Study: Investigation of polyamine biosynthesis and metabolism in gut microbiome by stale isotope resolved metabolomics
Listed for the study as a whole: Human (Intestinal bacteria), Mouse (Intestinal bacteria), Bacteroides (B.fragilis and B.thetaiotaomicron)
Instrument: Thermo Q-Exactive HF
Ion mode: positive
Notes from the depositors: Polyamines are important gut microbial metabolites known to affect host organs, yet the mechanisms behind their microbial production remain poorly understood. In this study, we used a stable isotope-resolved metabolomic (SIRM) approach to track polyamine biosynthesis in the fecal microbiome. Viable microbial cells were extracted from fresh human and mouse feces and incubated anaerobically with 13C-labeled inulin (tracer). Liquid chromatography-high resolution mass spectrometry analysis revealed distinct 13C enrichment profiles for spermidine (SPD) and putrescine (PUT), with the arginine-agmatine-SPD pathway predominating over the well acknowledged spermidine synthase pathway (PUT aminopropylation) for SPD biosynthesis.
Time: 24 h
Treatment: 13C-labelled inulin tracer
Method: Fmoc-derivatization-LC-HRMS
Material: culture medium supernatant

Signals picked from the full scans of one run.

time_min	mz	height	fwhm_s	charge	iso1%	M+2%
10.20	80.050	1.5e6	8	-	-	-
10.22	80.050	1.4e6	2	-	-	-
10.22	130.119	8.2e5	2	-	-	-
10.22	99.513	6.9e5	4	-	-	-
10.23	102.092	6.3e5	15	-	-	-
10.24	81.070	1.5e6	2	-	-	-
10.25	101.096	1.1e6	6	-	-	-
10.25	130.198	7.3e5	2	-	-	-
10.26	114.091	2.5e6	4	-	-	-
10.26	130.119	8.7e5	2	1	11	-
10.26	88.113	1.9e6	4	-	-	-
10.27	89.060	2.0e6	7	-	-	-
10.27	104.050	1.5e6	1	-	-	-
10.28	102.128	2.2e6	5	-	-	-
10.28	80.050	1.5e6	2	-	-	-
10.29	136.021	1.3e6	2	1	11	-
10.30	116.071	1.4e6	3	-	-	-
10.30	89.060	1.9e6	2	-	-	-
10.30	100.076	6.1e5	114	-	-	-
10.31	81.070	1.5e6	4	-	-	-
10.31	79.055	1.2e6	15	-	-	-
10.33	130.154	2.5e6	13	-	-	-
10.33	102.128	2.0e6	3	-	-	-
10.33	116.071	1.6e6	5	1	5	-
10.33	80.050	1.6e6	6	-	-	-
10.33	130.119	7.9e5	3	-	-	-
10.33	294.148	6.9e5	6	1	22	-
10.34	131.157	9.5e5	2	-	-	-
10.34	99.513	7.3e5	13	-	-	-
10.34	89.060	1.9e6	3	-	-	-
10.34	323.211	1.0e6	6	1	24	-
10.35	102.128	2.2e6	3	-	-	-
10.36	91.039	1.2e6	3	-	-	-
10.37	136.021	1.5e6	14	-	-	-
10.37	131.157	9.6e5	1	-	-	-
10.37	130.199	8.0e5	3	-	-	-
10.38	131.156	1.1e6	1	-	-	-
10.38	130.119	7.9e5	2	-	-	-
10.40	249.184	5.2e5	8	1	20	-
10.40	114.092	2.6e6	15	-	-	-
